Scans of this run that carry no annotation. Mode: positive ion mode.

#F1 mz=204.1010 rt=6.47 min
204.1010 / 98; 189.0775 / 100; 161.0829 / 20

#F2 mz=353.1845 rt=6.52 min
353.1848 / 100; 321.1583 / 37; 293.1632 / 90; 277.1683 / 5; 261.1373 / 89

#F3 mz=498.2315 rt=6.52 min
463.1986 / 100; 445.1780 / 77; 417.1895 / 54; 357.1689 / 42; 189.0901 / 34;
177.0907 / 43; 165.0904 / 41; 161.0951 / 38; 151.0747 / 37; 149.0956 / 34;
135.0798 / 38; 125.0590 / 43; 123.0802 / 39; 119.0851 / 38; 109.0644 / 46;
107.0850 / 41; 99.0437 / 41; 93.0697 / 34

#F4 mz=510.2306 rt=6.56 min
475.1898 / 100; 457.2316 / 51; 429.1866 / 41; 217.1212 / 37; 177.0903 / 38;
173.0950 / 39; 165.0906 / 36; 161.0957 / 38; 153.0901 / 38; 151.0749 / 38;
149.0956 / 39; 147.0797 / 35; 139.0747 / 37; 135.0796 / 39; 121.1005 / 36;
119.0850 / 36; 109.0643 / 37; 107.0852 / 42

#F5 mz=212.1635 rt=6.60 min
212.1632 / 20; 195.1369 / 21; 177.1266 / 51; 159.1162 / 100; 149.1319 / 91;
135.1162 / 58; 133.1005 / 33; 131.0850 / 24; 121.1006 / 14; 117.0693 / 26;
107.0850 / 32; 97.0643 / 22; 95.0851 / 28; 93.0695 / 78; 91.0538 / 21;
83.0853 / 18; 81.0697 / 80; 79.0541 / 23

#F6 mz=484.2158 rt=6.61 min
467.1859 / 43; 449.2214 / 46; 449.1710 / 100; 431.2122 / 69; 421.1829 / 42;
413.1928 / 36; 403.1698 / 41; 389.1552 / 42; 165.0902 / 35; 163.0748 / 41;
151.0747 / 35; 144.0800 / 53; 135.0797 / 38; 127.0746 / 38; 125.0592 / 38;
123.0797 / 48; 109.0644 / 52; 95.0851 / 38

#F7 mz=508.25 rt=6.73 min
491.1788 / 38; 473.2260 / 100; 473.1717 / 64; 455.2057 / 54; 427.2199 / 46;
201.0898 / 37; 191.1060 / 36; 189.0902 / 36; 187.1110 / 35; 177.0902 / 36;
173.0949 / 41; 161.0949 / 39; 151.0749 / 36; 149.0963 / 43; 139.0748 / 35;
135.0799 / 47; 123.0798 / 41; 107.0851 / 38

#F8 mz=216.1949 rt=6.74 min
216.1949 / 11; 198.1842 / 24; 181.1578 / 53; 163.1474 / 100; 135.1161 / 11;
125.0955 / 15; 123.1162 / 8; 121.1006 / 27; 111.0799 / 17; 109.1007 / 10;
107.0850 / 30; 100.0752 / 7; 97.1007 / 37; 97.0643 / 17; 95.0851 / 20;
93.0695 / 14; 83.0853 / 47; 81.0697 / 31

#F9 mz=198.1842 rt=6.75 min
198.1840 / 85; 181.1578 / 58; 163.1475 / 100; 128.1062 / 14; 125.0957 / 16;
123.1161 / 13; 121.1007 / 20; 114.0908 / 25; 111.0799 / 24; 107.0851 / 36;
100.0751 / 23; 97.1008 / 56; 97.0645 / 25; 95.0852 / 18; 93.0695 / 15;
91.0539 / 54; 83.0853 / 73; 81.0697 / 35

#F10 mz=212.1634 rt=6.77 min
212.1632 / 16; 195.1370 / 31; 177.1266 / 32; 159.1162 / 64; 149.1319 / 100;
135.1162 / 38; 133.1006 / 26; 131.0850 / 16; 121.1006 / 21; 117.0693 / 16;
107.0851 / 38; 97.0644 / 18; 95.0851 / 26; 93.0695 / 70; 91.0538 / 18;
83.0853 / 16; 81.0697 / 86; 79.0541 / 23

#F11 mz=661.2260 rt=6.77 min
643.2155 / 6; 629.2441 / 5; 538.1950 / 60; 520.1852 / 6; 502.1725 / 100;
490.1740 / 12; 474.1797 / 94; 456.1675 / 16; 448.2021 / 5; 367.1441 / 13;
349.1351 / 5; 339.1461 / 12; 315.1110 / 46; 224.0692 / 6; 196.0750 / 6;
160.0750 / 54; 154.0864 / 5; 144.0799 / 13

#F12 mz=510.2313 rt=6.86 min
493.1961 / 50; 475.2393 / 49; 475.1866 / 100; 457.2346 / 48; 457.1698 / 63;
447.2007 / 48; 429.1841 / 47; 191.1056 / 42; 177.0906 / 49; 161.0953 / 40;
151.0749 / 39; 149.0958 / 42; 135.0801 / 47; 133.1008 / 45; 123.0799 / 48;
121.1006 / 40; 109.0643 / 42; 107.0850 / 45

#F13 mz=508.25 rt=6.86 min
491.2269 / 49; 473.2243 / 100; 473.1725 / 71; 455.2069 / 76; 445.1824 / 45;
427.2132 / 55; 413.2005 / 47; 409.2009 / 58; 191.1061 / 52; 175.0748 / 43;
161.0953 / 44; 159.1163 / 44; 149.0955 / 50; 145.1001 / 50; 135.0791 / 63;
123.0800 / 61; 119.0850 / 52; 107.0849 / 52

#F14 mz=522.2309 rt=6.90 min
505.2405 / 60; 505.1937 / 49; 487.2326 / 100; 487.1817 / 95; 469.2301 / 47;
469.1784 / 47; 451.2084 / 47; 441.2294 / 47; 441.1762 / 52; 175.1105 / 51;
173.0950 / 53; 161.0957 / 61; 149.0953 / 52; 123.0803 / 50; 121.1006 / 46;
109.0644 / 60; 107.0850 / 54; 95.0851 / 50

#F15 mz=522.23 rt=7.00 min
505.1977 / 66; 487.2479 / 54; 487.1816 / 100; 469.2226 / 67; 203.1059 / 33;
189.0901 / 36; 177.0901 / 37; 175.1111 / 40; 161.0955 / 34; 149.0954 / 39;
145.1007 / 36; 135.0799 / 33; 133.1005 / 43; 123.0800 / 56; 119.0851 / 48;
109.0642 / 48; 107.0852 / 41; 95.0852 / 45

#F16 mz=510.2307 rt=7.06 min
493.2023 / 62; 475.2365 / 54; 475.1830 / 100; 457.2329 / 63; 457.1670 / 44;
447.2000 / 36; 429.1818 / 40; 189.0905 / 35; 179.1059 / 36; 165.0896 / 41;
161.0955 / 36; 149.0953 / 50; 135.0800 / 41; 133.1005 / 49; 123.0798 / 34;
121.1010 / 40; 119.0852 / 38; 109.0645 / 37

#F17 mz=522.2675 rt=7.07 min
505.2402 / 62; 505.1998 / 62; 487.2480 / 75; 487.1805 / 100; 469.2249 / 75;
341.1302 / 56; 205.0851 / 45; 189.0906 / 56; 187.1106 / 46; 177.0905 / 48;
175.1111 / 50; 161.0953 / 62; 149.0953 / 47; 145.1003 / 48; 135.0798 / 59;
123.0799 / 49; 119.0851 / 60; 109.0643 / 52

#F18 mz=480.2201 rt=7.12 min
463.1919 / 84; 445.2337 / 96; 445.1718 / 100; 427.2170 / 77; 427.1700 / 57;
417.1864 / 67; 399.2213 / 64; 399.1726 / 43; 187.1113 / 43; 175.1118 / 44;
173.0953 / 47; 161.0950 / 43; 151.0750 / 42; 137.0955 / 42; 135.0798 / 42;
133.1008 / 44; 123.0799 / 43; 119.0850 / 50

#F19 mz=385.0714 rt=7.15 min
385.0718 / 100; 303.1474 / 12; 289.1318 / 73; 288.1241 / 5

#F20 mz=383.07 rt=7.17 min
383.0737 / 100; 303.1474 / 11; 289.1318 / 69; 288.1240 / 3

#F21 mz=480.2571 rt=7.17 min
463.1890 / 81; 445.2238 / 92; 445.1715 / 100; 427.2146 / 83; 417.1839 / 50;
399.2216 / 47; 399.1713 / 40; 385.2005 / 35; 381.2079 / 35; 357.1678 / 35;
311.1619 / 37; 151.0749 / 36; 135.0801 / 37; 133.1004 / 35; 123.0800 / 42;
121.1008 / 37; 119.0851 / 40; 107.0849 / 37

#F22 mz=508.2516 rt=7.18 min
491.2352 / 70; 473.2181 / 100; 473.1716 / 49; 455.2026 / 60; 427.2162 / 60;
215.1062 / 45; 177.0903 / 58; 173.0954 / 45; 161.0955 / 45; 149.0956 / 46;
137.0956 / 45; 135.0798 / 46; 133.1001 / 49; 123.0801 / 58; 121.1007 / 55;
119.0850 / 49; 109.0645 / 49; 107.0852 / 49

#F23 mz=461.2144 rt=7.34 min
461.2208 / 100; 443.2031 / 29; 425.1921 / 27; 415.2091 / 28; 199.1112 / 24;
189.0902 / 27; 175.1110 / 27; 163.0748 / 24; 161.0954 / 29; 151.0748 / 31;
145.1005 / 29; 135.0796 / 37; 133.1007 / 27; 121.1009 / 35; 119.0851 / 29;
109.0643 / 27; 107.0851 / 28; 81.0698 / 26

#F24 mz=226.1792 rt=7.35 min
226.1792 / 100; 208.1687 / 10; 198.1843 / 10; 181.1578 / 12; 180.1738 / 76;
173.1317 / 9; 163.1474 / 33; 124.1115 / 8; 121.1006 / 14; 111.0799 / 6;
107.0851 / 18; 97.1008 / 14; 97.0644 / 6; 95.0851 / 19; 93.0695 / 10;
83.0853 / 21; 81.0697 / 24; 79.0540 / 5

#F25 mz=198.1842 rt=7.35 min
198.1841 / 86; 184.0424 / 32; 181.1577 / 38; 163.1475 / 83; 153.1267 / 41;
152.1426 / 92; 135.1162 / 100; 114.0908 / 30; 111.0798 / 25; 107.0851 / 66;
100.0752 / 31; 97.1008 / 41; 97.0643 / 42; 95.0852 / 39; 93.0694 / 43;
91.0538 / 81; 83.0852 / 73; 81.0697 / 46

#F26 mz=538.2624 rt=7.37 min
521.2388 / 45; 503.2248 / 100; 485.2092 / 82; 203.1057 / 40; 193.0846 / 44;
189.0900 / 43; 179.1059 / 42; 175.1110 / 46; 161.0956 / 58; 149.0954 / 62;
137.0957 / 46; 135.0795 / 50; 133.1005 / 50; 123.0798 / 45; 121.1006 / 44;
119.0850 / 59; 111.0798 / 43; 107.0853 / 49

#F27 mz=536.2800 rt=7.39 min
519.2180 / 58; 501.2022 / 100; 483.1996 / 50; 455.2419 / 42; 203.1063 / 47;
187.1109 / 46; 175.1116 / 45; 165.0907 / 52; 149.0954 / 50; 137.0954 / 46;
135.0798 / 47; 133.1003 / 46; 123.0798 / 70; 121.1005 / 62; 119.0851 / 53;
109.0644 / 42; 107.0850 / 43; 95.0852 / 49

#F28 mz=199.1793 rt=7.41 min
199.1794 / 100; 117.1016 / 6; 100.0752 / 80; 83.0852 / 10

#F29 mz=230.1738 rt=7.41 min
198.1479 / 100; 180.1374 / 5; 170.1532 / 6; 163.1110 / 6; 153.1267 / 21;
152.1427 / 16; 135.1162 / 30; 107.0850 / 7; 97.0643 / 6; 93.0695 / 5

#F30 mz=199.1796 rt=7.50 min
199.1797 / 100; 125.0022 / 2; 117.1018 / 14; 100.1117 / 11; 100.0753 / 42;
83.0853 / 8

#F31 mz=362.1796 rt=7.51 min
345.1534 / 100; 217.1064 / 23; 173.0802 / 37; 155.0697 / 49; 111.0436 / 7

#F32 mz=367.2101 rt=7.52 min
349.2004 / 100; 307.1903 / 25; 295.1530 / 41; 289.1783 / 57; 277.1415 / 34;
261.1836 / 32; 249.1475 / 32; 243.1737 / 18; 231.1370 / 27; 215.1784 / 17;
189.1265 / 16; 167.0697 / 31; 165.1268 / 20; 141.1266 / 19; 123.1164 / 49;
119.0850 / 16; 111.0801 / 90; 93.0695 / 29

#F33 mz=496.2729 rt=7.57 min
213.1112 / 11; 161.0803 / 11; 117.0541 / 100

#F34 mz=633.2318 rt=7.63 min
633.2286 / 86; 615.2200 / 28; 601.2064 / 18; 583.1923 / 8; 478.1731 / 16;
474.1805 / 21; 460.1629 / 15; 385.1547 / 11; 319.1058 / 14; 311.0994 / 9;
291.1114 / 40; 199.0849 / 8; 188.0696 / 8; 187.0865 / 13; 174.0907 / 100;
160.0748 / 9; 159.0670 / 9; 144.0801 / 24

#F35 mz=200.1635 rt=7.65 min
200.1638 / 9; 183.1372 / 23; 165.1267 / 47; 147.1162 / 63; 137.1318 / 10;
123.1163 / 18; 121.1006 / 12; 119.0850 / 16; 107.0850 / 6; 105.0694 / 15;
99.0800 / 10; 97.0644 / 8; 95.0851 / 97; 91.0538 / 10; 85.0645 / 55;
83.0853 / 7; 81.0697 / 100; 79.0540 / 7

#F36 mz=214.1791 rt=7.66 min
214.1792 / 100; 197.1527 / 13; 182.1533 / 22; 181.9722 / 9; 165.1268 / 14;
164.1429 / 7; 147.1162 / 29; 140.9999 / 6; 123.1163 / 9; 121.1007 / 12;
119.0850 / 16; 107.0852 / 7; 105.0696 / 15; 95.0851 / 18; 93.0695 / 5;
91.0539 / 10; 81.0697 / 42; 79.0542 / 6

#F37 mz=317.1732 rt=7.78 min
317.1725 / 37; 299.1625 / 57; 287.1628 / 44; 271.1686 / 4; 267.1372 / 8;
257.1152 / 5; 255.1739 / 6; 239.1421 / 6; 231.1008 / 9; 205.0850 / 5;
183.1165 / 4; 159.1163 / 14; 153.0540 / 11; 147.1165 / 5; 145.1008 / 6;
125.0228 / 100

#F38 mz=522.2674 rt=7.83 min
505.2025 / 40; 487.2349 / 100; 469.2158 / 46; 459.2370 / 44; 427.2100 / 40;
191.1054 / 42; 175.1109 / 54; 161.0944 / 53; 159.1163 / 41; 149.0954 / 52;
147.1163 / 41; 123.0800 / 40; 121.1006 / 50; 119.0852 / 45; 111.0801 / 39;
109.1004 / 54; 109.0645 / 43; 107.0852 / 60

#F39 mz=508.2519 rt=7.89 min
473.2073 / 100; 455.2525 / 52; 455.1983 / 38; 445.2203 / 38; 427.2087 / 44;
189.0905 / 44; 175.1113 / 41; 173.1316 / 40; 161.0964 / 54; 151.0751 / 45;
149.0956 / 45; 133.1007 / 40; 123.0799 / 49; 121.1007 / 63; 109.1008 / 39;
109.0647 / 38; 107.0852 / 49; 81.0698 / 40

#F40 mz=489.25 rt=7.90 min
471.2430 / 100; 203.1059 / 56; 189.0901 / 56; 173.0951 / 57; 161.0958 / 81;
159.1165 / 63; 149.0954 / 76; 145.1004 / 59; 137.0953 / 63; 135.0801 / 58;
133.1005 / 61; 123.0799 / 85; 121.1007 / 80; 119.0852 / 72; 109.1008 / 64;
109.0644 / 72; 107.0850 / 83; 95.0853 / 67

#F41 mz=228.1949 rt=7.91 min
228.1951 / 15; 211.1682 / 10; 193.1579 / 31; 175.1475 / 73; 151.1476 / 12;
149.1321 / 8; 147.1163 / 14; 133.1006 / 24; 119.0851 / 20; 111.0800 / 12;
109.1008 / 68; 107.0851 / 9; 97.1008 / 27; 97.0644 / 9; 95.0852 / 100;
93.0696 / 13; 83.0853 / 38; 81.0697 / 43

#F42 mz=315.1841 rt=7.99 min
315.1842 / 100; 198.1267 / 3; 181.1004 / 12; 106.0647 / 10; 91.0539 / 47

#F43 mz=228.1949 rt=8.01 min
228.1949 / 14; 211.1683 / 11; 193.1578 / 33; 175.1473 / 79; 151.1475 / 12;
147.1161 / 14; 137.0955 / 9; 133.1005 / 22; 119.0850 / 20; 111.0799 / 11;
109.1007 / 67; 107.0851 / 8; 97.1007 / 28; 97.0644 / 9; 95.0851 / 100;
93.0695 / 13; 83.0853 / 36; 81.0697 / 39

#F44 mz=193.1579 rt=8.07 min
193.1579 / 100; 175.1474 / 83; 149.1320 / 18; 147.1162 / 18; 135.1161 / 11;
133.1006 / 34; 121.1007 / 11; 120.0520 / 14; 119.0850 / 27; 119.0491 / 8;
109.1007 / 22; 107.0851 / 16; 105.0695 / 12; 95.0852 / 43; 93.0696 / 20;
91.0540 / 10; 81.0697 / 24; 79.0540 / 7

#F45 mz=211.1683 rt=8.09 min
211.1684 / 21; 193.1579 / 39; 175.1475 / 93; 151.1478 / 17; 149.1319 / 17;
147.1163 / 21; 133.1006 / 40; 119.0851 / 39; 109.1008 / 66; 107.0850 / 16;
105.0695 / 18; 97.1008 / 32; 97.0645 / 20; 95.0852 / 100; 93.0696 / 25;
91.0539 / 18; 83.0853 / 41; 81.0697 / 55

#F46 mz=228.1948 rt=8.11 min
228.1948 / 14; 211.1683 / 10; 193.1577 / 32; 175.1473 / 76; 151.1474 / 13;
149.1318 / 9; 147.1161 / 14; 137.0954 / 9; 133.1005 / 24; 119.0850 / 20;
111.0799 / 11; 109.1007 / 66; 97.1007 / 29; 97.0643 / 9; 95.0851 / 100;
93.0695 / 13; 83.0853 / 36; 81.0697 / 40

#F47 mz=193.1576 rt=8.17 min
193.1576 / 100; 175.1473 / 89; 149.1318 / 18; 147.1161 / 18; 135.1160 / 13;
133.1005 / 32; 121.1006 / 11; 120.0520 / 7; 119.0850 / 30; 109.1008 / 25;
107.0850 / 18; 105.0694 / 14; 97.0645 / 7; 95.0851 / 38; 93.0695 / 21;
91.0538 / 12; 81.0697 / 25; 79.0541 / 7

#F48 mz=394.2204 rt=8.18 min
377.1943 / 7; 359.1837 / 4; 331.1886 / 4; 195.1008 / 21; 177.0898 / 6;
163.0747 / 27; 147.0798 / 46; 145.0642 / 99; 135.0798 / 20; 133.0642 / 100;
123.0800 / 6; 121.0642 / 12; 119.0851 / 5; 107.0486 / 5; 105.0695 / 10

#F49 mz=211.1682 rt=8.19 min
211.1682 / 23; 193.1579 / 36; 175.1474 / 88; 151.1476 / 18; 149.1318 / 14;
147.1162 / 19; 133.1006 / 38; 119.0850 / 34; 109.1007 / 58; 107.0850 / 16;
105.0693 / 16; 97.1008 / 30; 97.0644 / 17; 95.0852 / 100; 93.0695 / 23;
91.0538 / 15; 83.0853 / 34; 81.0697 / 46

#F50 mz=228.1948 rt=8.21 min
228.1948 / 14; 211.1682 / 10; 193.1577 / 32; 175.1473 / 75; 151.1474 / 12;
147.1161 / 14; 137.0954 / 9; 133.1005 / 24; 123.1161 / 9; 119.0849 / 19;
111.0799 / 11; 109.1007 / 68; 97.1007 / 29; 97.0643 / 9; 95.0851 / 100;
93.0695 / 12; 83.0853 / 37; 81.0696 / 42

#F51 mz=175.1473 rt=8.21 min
175.1473 / 100; 147.1161 / 15; 133.1005 / 28; 130.0314 / 8; 121.1000 / 1;
119.0850 / 30; 107.0849 / 7; 105.0694 / 14; 95.0852 / 13; 93.0694 / 12;
92.9492 / 1; 91.0538 / 12; 88.0212 / 9; 81.0697 / 14; 79.0541 / 5

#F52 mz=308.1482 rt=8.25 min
308.1482 / 100; 204.0867 / 2; 172.1146 / 32; 116.0523 / 41

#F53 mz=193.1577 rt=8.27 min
193.1578 / 100; 175.1475 / 84; 149.1319 / 19; 147.1163 / 18; 135.1160 / 10;
133.1004 / 41; 129.0198 / 8; 121.1006 / 12; 120.0518 / 17; 119.0849 / 33;
119.0487 / 10; 109.1006 / 16; 107.0849 / 22; 105.0694 / 13; 95.0852 / 34;
93.0695 / 21; 91.0540 / 11; 81.0697 / 27

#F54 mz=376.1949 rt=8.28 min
359.1685 / 100; 231.1217 / 8; 213.1108 / 8; 187.0956 / 6; 173.0801 / 87;
169.0853 / 7; 155.0696 / 20; 129.0539 / 9; 111.0435 / 20; 101.0592 / 5;
83.0489 / 6

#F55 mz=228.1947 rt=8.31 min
228.1951 / 15; 211.1684 / 11; 193.1578 / 32; 175.1474 / 81; 151.1475 / 11;
147.1162 / 14; 137.0955 / 10; 133.1006 / 24; 119.0850 / 20; 111.0800 / 12;
109.1008 / 67; 107.0851 / 9; 97.1008 / 31; 97.0645 / 10; 95.0851 / 100;
93.0695 / 13; 83.0853 / 36; 81.0697 / 41

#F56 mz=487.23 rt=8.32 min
487.2325 / 100; 217.1214 / 21; 201.1267 / 22; 175.1110 / 18; 173.0953 / 23;
163.1112 / 18; 161.0956 / 23; 149.0955 / 18; 145.1006 / 19; 135.0803 / 25;
133.1010 / 20; 123.0799 / 27; 121.1009 / 21; 119.0851 / 23; 109.0643 / 19;
107.0852 / 23; 95.0852 / 20; 93.0697 / 19

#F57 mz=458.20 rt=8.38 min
458.2055 / 100; 440.1951 / 95; 422.1847 / 13; 413.1848 / 7; 412.2004 / 13;
395.1740 / 36; 378.1949 / 10; 335.1741 / 16; 317.1635 / 5; 299.1535 / 5;
290.1525 / 7; 272.1421 / 17; 251.1166 / 9; 182.0957 / 23; 147.0799 / 4;
144.0802 / 59

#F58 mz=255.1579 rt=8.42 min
255.1581 / 10; 195.1372 / 100; 167.1424 / 8; 151.1476 / 10; 149.1320 / 10;
139.0748 / 11; 137.0956 / 6; 109.1008 / 14; 95.0853 / 5

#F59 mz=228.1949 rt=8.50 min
228.1950 / 100; 211.1683 / 13; 196.1687 / 27; 179.1422 / 8; 178.1582 / 6;
161.1319 / 22; 135.1162 / 7; 133.1006 / 13; 119.0850 / 14; 109.1007 / 10;
105.0695 / 8; 97.0644 / 7; 95.0852 / 43; 93.0695 / 9; 91.0538 / 7;
83.0853 / 10; 81.0697 / 30; 79.0541 / 8

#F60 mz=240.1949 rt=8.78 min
240.1948 / 100; 222.1846 / 30; 211.1680 / 20; 193.1577 / 40; 180.1739 / 16;
175.1473 / 85; 151.1473 / 11; 147.1161 / 13; 133.1003 / 20; 119.0850 / 19;
111.0800 / 13; 109.1007 / 50; 97.1008 / 25; 97.0645 / 10; 95.0851 / 87;
93.0693 / 13; 83.0853 / 34; 81.0697 / 35

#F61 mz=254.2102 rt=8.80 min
254.2105 / 100; 236.2007 / 9; 226.2153 / 8; 218.1894 / 5; 208.2054 / 36;
191.1783 / 12; 166.1587 / 10; 152.1427 / 15; 138.1271 / 10; 135.1163 / 11;
124.1120 / 5; 121.1008 / 13; 109.1005 / 17; 97.1004 / 7; 95.0851 / 30;
93.0694 / 10; 83.0854 / 11; 81.0697 / 17

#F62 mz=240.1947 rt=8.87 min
240.1949 / 100; 222.1846 / 32; 211.1682 / 21; 193.1578 / 49; 180.1738 / 15;
175.1474 / 89; 151.1474 / 13; 147.1163 / 15; 133.1007 / 24; 119.0851 / 19;
111.0799 / 11; 109.1007 / 55; 107.0852 / 12; 97.1008 / 25; 95.0852 / 86;
93.0695 / 15; 83.0853 / 31; 81.0697 / 37

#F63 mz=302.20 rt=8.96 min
302.1955 / 100; 206.1025 / 11; 172.1148 / 17; 116.0524 / 20; 97.1008 / 3

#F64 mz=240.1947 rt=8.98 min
240.1947 / 100; 222.1842 / 30; 211.1687 / 20; 193.1577 / 49; 180.1737 / 15;
175.1473 / 91; 151.1477 / 13; 147.1164 / 11; 133.1004 / 25; 119.0850 / 18;
111.0801 / 10; 109.1007 / 61; 107.0851 / 13; 97.1007 / 25; 95.0851 / 79;
93.0695 / 14; 83.0853 / 32; 81.0697 / 39

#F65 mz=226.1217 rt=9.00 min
226.1218 / 19; 181.1004 / 10; 162.0066 / 5; 148.0750 / 9; 91.0538 / 100;
84.9594 / 4

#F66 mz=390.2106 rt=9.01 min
373.1843 / 100; 245.1377 / 6; 227.1267 / 10; 187.0956 / 86; 169.0852 / 14;
147.0645 / 4; 129.0540 / 17; 111.0436 / 40; 101.0593 / 14; 83.0489 / 8

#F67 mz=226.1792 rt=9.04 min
226.1791 / 100; 208.1686 / 12; 198.1842 / 10; 181.1577 / 12; 180.1738 / 80;
173.1316 / 10; 163.1474 / 36; 124.1114 / 9; 121.1005 / 18; 111.0799 / 8;
107.0850 / 20; 97.1007 / 16; 97.0644 / 7; 95.0851 / 23; 93.0695 / 11;
83.0853 / 24; 81.0696 / 28; 79.0540 / 6

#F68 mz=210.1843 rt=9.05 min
210.1844 / 100; 192.1739 / 2; 182.1900 / 2; 175.1468 / 3; 163.1472 / 3;
133.1006 / 2; 121.1007 / 3; 119.0852 / 2; 111.0800 / 2; 109.1008 / 6;
107.0851 / 3; 97.1007 / 2; 95.0851 / 13; 93.0695 / 3; 84.0806 / 2;
83.0853 / 5; 81.0697 / 10; 79.0541 / 2

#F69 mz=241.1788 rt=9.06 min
241.1790 / 14; 223.1685 / 100; 205.1580 / 16; 187.1474 / 69; 163.1476 / 18;
147.1163 / 71; 145.1006 / 23; 131.0850 / 31; 121.1007 / 40; 109.1008 / 14;
107.0851 / 24; 105.0695 / 18; 97.0645 / 26; 95.0852 / 35; 93.0696 / 21;
91.0539 / 18; 83.0854 / 17; 81.0697 / 29

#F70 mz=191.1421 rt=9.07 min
191.1423 / 100; 173.1318 / 60; 173.0953 / 6; 163.1113 / 3; 149.0957 / 5;
147.1162 / 17; 145.1009 / 14; 133.1013 / 5; 131.0847 / 23; 117.0693 / 5;
117.0543 / 4; 109.0644 / 4; 107.0852 / 6; 95.0852 / 10; 93.0696 / 14;
91.0540 / 6; 81.0697 / 5; 79.0541 / 6

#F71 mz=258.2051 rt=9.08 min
226.1794 / 100; 208.1688 / 7; 198.1844 / 4; 181.1580 / 11; 180.1740 / 26;
173.1319 / 9; 163.1476 / 23; 121.1007 / 7; 107.0851 / 8; 97.1009 / 6;
95.0852 / 8; 83.0854 / 7; 81.0697 / 10

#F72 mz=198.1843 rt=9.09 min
198.1847 / 64; 181.1585 / 24; 181.0995 / 5; 163.1476 / 41; 121.1005 / 5;
114.0909 / 13; 111.0800 / 4; 109.1007 / 5; 107.0852 / 14; 100.0751 / 11;
97.1006 / 21; 97.0643 / 5; 95.0851 / 7; 91.0539 / 100; 83.0853 / 26;
81.0697 / 13

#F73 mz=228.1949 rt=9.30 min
228.1948 / 12; 211.1683 / 9; 193.1577 / 29; 175.1473 / 71; 151.1474 / 11;
147.1160 / 13; 137.0954 / 9; 133.1004 / 23; 123.1161 / 9; 119.0849 / 19;
111.0799 / 10; 109.1007 / 66; 97.1007 / 27; 97.0643 / 8; 95.0851 / 100;
93.0695 / 12; 83.0853 / 36; 81.0696 / 42

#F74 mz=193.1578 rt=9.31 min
193.1578 / 100; 175.1474 / 90; 149.1319 / 19; 147.1162 / 17; 135.1162 / 11;
133.1006 / 32; 121.1006 / 11; 119.0850 / 31; 111.0800 / 6; 109.1007 / 25;
107.0851 / 17; 105.0694 / 14; 97.0644 / 7; 95.0851 / 42; 93.0695 / 21;
91.0538 / 12; 81.0697 / 26; 79.0541 / 8

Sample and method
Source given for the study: environmental samples
Acquired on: Q Exactive
Preparation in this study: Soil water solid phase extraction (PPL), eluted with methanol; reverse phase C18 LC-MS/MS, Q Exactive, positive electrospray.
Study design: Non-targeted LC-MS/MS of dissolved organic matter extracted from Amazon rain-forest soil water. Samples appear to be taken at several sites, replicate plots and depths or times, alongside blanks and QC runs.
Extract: solid phase extraction (PPL), methanol
Method: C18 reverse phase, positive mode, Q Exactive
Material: soil dissolved organic matter
Setting: Amazon rain-forest soil
Title: Soil DOM
Tags: DOM, Dissolved Organic Matter, Environmnetal Metabolomics, Soil
